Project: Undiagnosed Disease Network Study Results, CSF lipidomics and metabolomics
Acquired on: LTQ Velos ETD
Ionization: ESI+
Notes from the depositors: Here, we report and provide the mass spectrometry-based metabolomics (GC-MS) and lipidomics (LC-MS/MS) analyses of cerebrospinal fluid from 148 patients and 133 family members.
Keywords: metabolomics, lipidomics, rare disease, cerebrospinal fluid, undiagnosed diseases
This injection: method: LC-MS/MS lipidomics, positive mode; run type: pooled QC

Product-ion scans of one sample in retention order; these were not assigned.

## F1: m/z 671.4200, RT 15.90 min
ms2 = [(585.9280, 22), (586.9866, 15), (611.2808, 26), (612.3553, 100), (613.3368, 28), (635.3635, 10), (647.6507, 5), (652.7600, 7), (653.4641, 30), (654.5406, 12)]

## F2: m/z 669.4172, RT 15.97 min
ms2 = [(477.2323, 29), (553.5989, 16), (584.4526, 21), (587.2680, 17), (609.2549, 35), (610.7751, 18), (611.4054, 100), (613.4123, 64), (651.4835, 67), (652.6429, 14)]

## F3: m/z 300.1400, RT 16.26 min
ms2 = [(185.1565, 8), (199.1054, 10), (214.9106, 18), (238.2566, 13), (239.9166, 13), (245.0375, 13), (258.8813, 13), (281.2095, 11), (282.1557, 37), (283.2821, 100)]

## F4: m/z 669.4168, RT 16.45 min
ms2 = [(548.2709, 6), (611.3450, 100)]

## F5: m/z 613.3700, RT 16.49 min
ms2 = [(444.1801, 8), (445.1838, 9), (499.2400, 6), (500.2431, 47), (501.2459, 100), (556.3055, 5), (557.3090, 27)]

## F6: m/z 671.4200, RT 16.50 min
ms2 = [(487.2718, 12), (541.2969, 8), (559.2647, 17), (585.9124, 13), (611.3578, 27), (612.4294, 100), (613.4898, 29), (615.1479, 7), (616.1765, 7), (653.4365, 6)]

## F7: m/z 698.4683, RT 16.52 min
ms2 = [(218.2470, 7), (222.0735, 7), (287.1871, 6), (443.1515, 13), (470.8781, 6), (499.2363, 100), (555.3020, 64), (575.2549, 7), (598.0529, 6), (611.3657, 20)]

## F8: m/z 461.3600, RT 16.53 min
ms2 = [(83.0942, 9), (85.0868, 49), (99.0809, 47), (141.0757, 88), (148.9839, 11), (155.1208, 79), (289.1140, 93), (303.0832, 100), (307.0933, 35), (321.1352, 32)]

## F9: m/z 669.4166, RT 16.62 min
ms2 = [(452.3594, 6), (611.4196, 100)]

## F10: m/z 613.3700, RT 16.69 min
ms2 = [(444.1807, 7), (445.1842, 10), (499.2399, 5), (500.2432, 46), (501.2458, 100), (556.3051, 5), (557.3090, 27)]

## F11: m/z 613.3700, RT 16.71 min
ms2 = [(501.2354, 7), (556.3560, 24), (557.3018, 100), (596.4224, 6)]

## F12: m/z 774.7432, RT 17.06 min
ms2 = [(255.3041, 40), (689.3849, 23), (690.2803, 26), (714.5134, 91), (715.7657, 57), (716.6757, 100), (717.3558, 21), (738.7028, 31), (756.7508, 52), (757.5419, 62)]
